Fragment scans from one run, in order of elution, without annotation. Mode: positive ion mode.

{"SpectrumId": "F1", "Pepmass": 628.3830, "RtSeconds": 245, "mz_values": [626.263,456.280,330.242,329.241,329.175,328.175,326.159,301.248,301.149,300.144,273.153,272.150,223.059,211.153,210.150,184.137,183.164,173.080,156.141,145.054,125.099,100.112], "intensity_values": [0.105,0.109,0.193,0.468,0.162,0.609,0.133,0.105,0.169,1.000,0.199,0.455,0.263,0.133,0.344,0.173,0.118,0.156,0.252,0.133,0.151,0.230]}

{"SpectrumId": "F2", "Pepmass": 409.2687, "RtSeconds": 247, "mz_values": [409.266,407.272,407.236,399.676,380.211,379.191,347.071,344.237,337.161,335.129,327.237,325.170,321.219,310.211,309.210,299.240,284.078,229.183,215.036,173.126,151.105,125.099], "intensity_values": [1.000,0.070,0.049,0.046,0.048,0.058,0.066,0.055,0.051,0.047,0.081,0.046,0.052,0.052,0.125,0.046,0.045,0.051,0.051,0.048,0.047,0.049]}

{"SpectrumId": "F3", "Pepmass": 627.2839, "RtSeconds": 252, "mz_values": [627.281,567.260,507.223,467.259,448.243,401.258,339.186,330.185,329.236,328.176,327.186,325.185,310.173,300.142,293.211,272.150,228.161,182.158,135.051,134.998,125.095,100.109], "intensity_values": [1.000,0.096,0.091,0.067,0.081,0.111,0.066,0.070,0.117,0.431,0.086,0.068,0.073,0.207,0.074,0.174,0.131,0.067,0.066,0.063,0.070,0.087]}

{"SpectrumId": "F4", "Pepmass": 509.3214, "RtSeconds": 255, "mz_values": [509.319,507.300,470.129,430.282,409.263,406.274,405.271,402.837,402.686,365.051,350.219,340.191,339.190,334.124,321.237,311.193,308.919,212.088,182.154,113.045,112.040,100.110], "intensity_values": [1.000,0.033,0.060,0.029,0.032,0.039,0.047,0.031,0.030,0.026,0.028,0.066,0.153,0.026,0.028,0.029,0.030,0.028,0.036,0.025,0.070,0.028]}

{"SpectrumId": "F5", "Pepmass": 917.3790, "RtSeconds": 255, "mz_values": [917.368,915.589,881.329,843.677,825.817,789.986,769.982,717.044,706.838,677.978,635.180,534.360,534.312,497.212,377.178,270.982,218.143,214.074,213.073,212.086,210.900,114.135], "intensity_values": [0.757,0.527,0.771,0.527,0.473,0.554,0.500,0.473,0.500,0.473,0.500,0.716,1.000,0.514,0.729,0.487,0.567,0.595,0.541,0.648,0.487,0.554]}

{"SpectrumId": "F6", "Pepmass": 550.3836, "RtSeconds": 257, "mz_values": [550.383,526.989,518.679,480.342,467.298,457.020,450.424,450.336,414.882,295.196,269.161,268.153,265.986,256.978,250.142,228.156,196.093,168.100,166.086,156.140,141.051,137.092], "intensity_values": [1.000,0.026,0.024,0.022,0.024,0.022,0.023,0.058,0.022,0.032,0.031,0.048,0.023,0.026,0.058,0.033,0.055,0.049,0.023,0.062,0.125,0.021]}

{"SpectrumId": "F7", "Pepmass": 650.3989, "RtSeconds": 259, "mz_values": [650.397,648.382,639.708,616.934,536.563,496.258,369.166,368.166,366.150,348.151,322.173,268.155,243.085,242.071,241.068,240.055,239.054,222.102,221.038,210.150,168.101,107.095], "intensity_values": [0.952,0.766,0.080,0.090,0.088,0.083,0.100,0.306,0.194,0.085,0.085,0.120,0.140,0.115,1.000,0.126,0.208,0.081,0.086,0.573,0.105,0.091]}

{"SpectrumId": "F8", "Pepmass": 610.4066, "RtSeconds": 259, "mz_values": [608.387,576.709,499.304,471.109,456.867,431.207,389.167,387.237,363.047,313.186,312.181,310.162,236.127,224.164,212.107,210.147,198.060,185.080,184.046,166.032,157.083,156.137], "intensity_values": [0.176,0.098,0.083,0.076,0.080,0.087,0.125,0.076,0.125,0.236,1.000,0.223,0.151,0.082,0.083,0.083,0.089,0.152,0.100,0.147,0.089,0.118]}

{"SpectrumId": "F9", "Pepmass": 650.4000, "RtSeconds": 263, "mz_values": [650.396,648.382,496.262,495.269,493.256,377.241,369.170,368.170,367.152,366.152,348.145,263.175,257.061,242.071,241.068,239.053,232.132,225.072,211.151,210.150,171.065,156.140], "intensity_values": [1.000,0.723,0.041,0.039,0.036,0.037,0.054,0.220,0.039,0.128,0.049,0.031,0.032,0.059,0.353,0.156,0.046,0.037,0.049,0.381,0.034,0.052]}

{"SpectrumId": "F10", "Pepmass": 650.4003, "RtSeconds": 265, "mz_values": [650.398,648.382,496.271,495.266,369.168,368.168,367.151,366.151,355.255,326.160,250.145,242.070,241.068,240.054,239.053,232.128,211.150,210.148,182.154,156.139,141.017], "intensity_values": [1.000,0.606,0.026,0.095,0.074,0.419,0.035,0.127,0.039,0.030,0.029,0.095,0.456,0.062,0.340,0.068,0.045,0.400,0.026,0.087,0.048]}

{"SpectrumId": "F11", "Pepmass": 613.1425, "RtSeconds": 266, "mz_values": [613.138,611.126,424.135,422.112,401.258,390.161,389.161,388.153,366.096,363.038,361.122,313.184,312.180,311.167,310.163,234.055,211.998,211.151,210.149,157.086,156.136,100.112], "intensity_values": [1.000,0.204,0.045,0.050,0.049,0.080,0.071,0.523,0.053,0.049,0.045,0.235,0.876,0.072,0.138,0.053,0.061,0.061,0.361,0.067,0.072,0.044]}

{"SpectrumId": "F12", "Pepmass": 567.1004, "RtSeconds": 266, "mz_values": [567.098,565.120,565.067,544.489,533.142,532.123,531.120,487.144,486.788,445.120,440.088,403.134,402.136,379.020,378.873,377.023,361.129,360.124,224.029,214.143,172.003,162.033], "intensity_values": [1.000,0.061,0.074,0.059,0.059,0.107,0.404,0.110,0.066,0.202,0.069,0.206,0.443,0.073,0.076,0.094,0.058,0.249,0.072,0.088,0.069,0.058]}

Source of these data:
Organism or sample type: Cyanobacteria
Instrument: maXis
Preparation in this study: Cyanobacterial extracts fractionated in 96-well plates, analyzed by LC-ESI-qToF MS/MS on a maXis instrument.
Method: LC-ESI-qToF MS/MS, maXis
Study: Cyanobacteria
